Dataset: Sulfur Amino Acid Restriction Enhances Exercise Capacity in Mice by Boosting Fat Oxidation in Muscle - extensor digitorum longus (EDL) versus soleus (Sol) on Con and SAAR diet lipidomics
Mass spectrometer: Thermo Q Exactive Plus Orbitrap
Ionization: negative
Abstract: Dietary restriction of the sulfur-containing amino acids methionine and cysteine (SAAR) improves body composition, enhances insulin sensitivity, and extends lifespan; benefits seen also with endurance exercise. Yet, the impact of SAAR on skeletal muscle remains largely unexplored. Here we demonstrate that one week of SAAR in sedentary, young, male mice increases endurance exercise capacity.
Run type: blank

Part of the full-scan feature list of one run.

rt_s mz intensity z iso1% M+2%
388 561.329 1.3e4 - - -
389 469.185 3.3e4 - - -
389 254.177 2.5e4 - - -
389 605.319 2.5e4 - - -
389 496.204 2.1e4 - - -
389 527.227 2.0e4 - - -
389 313.838 2.0e4 - - -
389 483.042 1.8e4 - - -
389 461.276 1.8e4 - - -
389 483.260 1.6e4 - - -
389 665.340 1.5e4 - - -
389 453.250 1.5e4 - - -
391 256.192 3.6e4 - - -
391 463.013 2.2e4 - - -
391 549.257 1.9e4 - - -
391 351.182 1.6e4 - - -
391 587.344 1.2e4 - - -
392 533.261 4.4e4 - - -
392 316.833 2.4e4 - - -
392 357.853 2.1e4 - - -
392 633.314 1.9e4 - - -
392 319.879 1.9e4 - - -
392 554.247 1.8e4 - - -
392 645.313 1.5e4 - - -
394 793.383 5.8e4 1 49 -
394 273.171 3.8e4 - - -
394 355.856 2.6e4 - - -
394 511.232 2.1e4 - - -
394 272.195 1.7e4 - - -
394 647.366 1.7e4 - - -
394 673.346 1.6e4 - - -
394 538.251 1.6e4 - - -
394 439.234 1.5e4 - - -
395 260.816 4.7e4 - - -
395 341.180 2.8e4 - - -
395 443.266 2.7e4 - - -
395 575.272 2.0e4 - - -
395 335.149 1.8e4 - - -
396 319.827 3.3e4 - - -
396 501.308 2.2e4 - - -
396 368.977 1.7e4 - - -
396 629.319 1.6e4 - - -
396 534.265 1.4e4 - - -
398 575.308 5.6e4 1 34 -
398 417.192 4.0e4 - - -
398 587.308 3.0e4 - - -
398 268.192 2.4e4 - - -
398 429.125 2.0e4 - - -
398 301.817 1.9e4 - - -
398 327.164 1.8e4 - - -
398 619.298 1.7e4 - - -
399 287.187 4.3e4 - - -
399 589.324 2.9e4 - - -
399 663.360 2.0e4 - - -
399 217.145 2.0e4 - - -
399 536.235 1.4e4 - - -
399 259.192 1.3e4 - - -
401 515.287 3.3e4 - - -
401 599.402 2.8e4 - - -
401 607.334 2.7e4 - - -
401 487.292 2.0e4 - - -
401 596.294 2.0e4 - - -
401 285.126 1.7e4 - - -
401 571.276 1.6e4 - - -
401 431.266 1.5e4 - - -
402 485.276 2.7e4 - - -
402 527.286 2.0e4 - - -
402 435.224 1.8e4 - - -
402 355.196 1.7e4 - - -
402 381.192 1.6e4 - - -
404 369.980 4.0e4 - - -
404 295.192 3.5e4 - - -
404 269.122 2.5e4 - - -
404 305.140 2.1e4 - - -
404 231.160 1.9e4 - - -
404 497.276 1.8e4 - - -
404 531.318 1.7e4 - - -
404 337.166 1.7e4 - - -
405 591.339 4.1e4 - - -
405 413.255 3.6e4 - - -
405 601.324 3.1e4 - - -
405 297.048 2.4e4 - - -
405 282.179 1.9e4 - - -
405 511.292 1.9e4 - - -
405 611.402 1.6e4 - - -
407 355.213 5.6e4 - - -
407 211.036 2.9e4 - - -
407 633.351 2.5e4 - - -
407 475.292 2.2e4 - - -
407 242.148 1.7e4 - - -
407 665.339 1.6e4 - - -
408 463.234 4.4e4 - - -
408 457.282 3.7e4 - - -
408 339.869 2.5e4 - - -
408 497.218 2.4e4 - - -
408 359.244 2.2e4 - - -
408 425.255 2.1e4 - - -
408 270.135 1.7e4 - - -
408 689.377 1.6e4 - - -
408 301.130 1.5e4 - - -
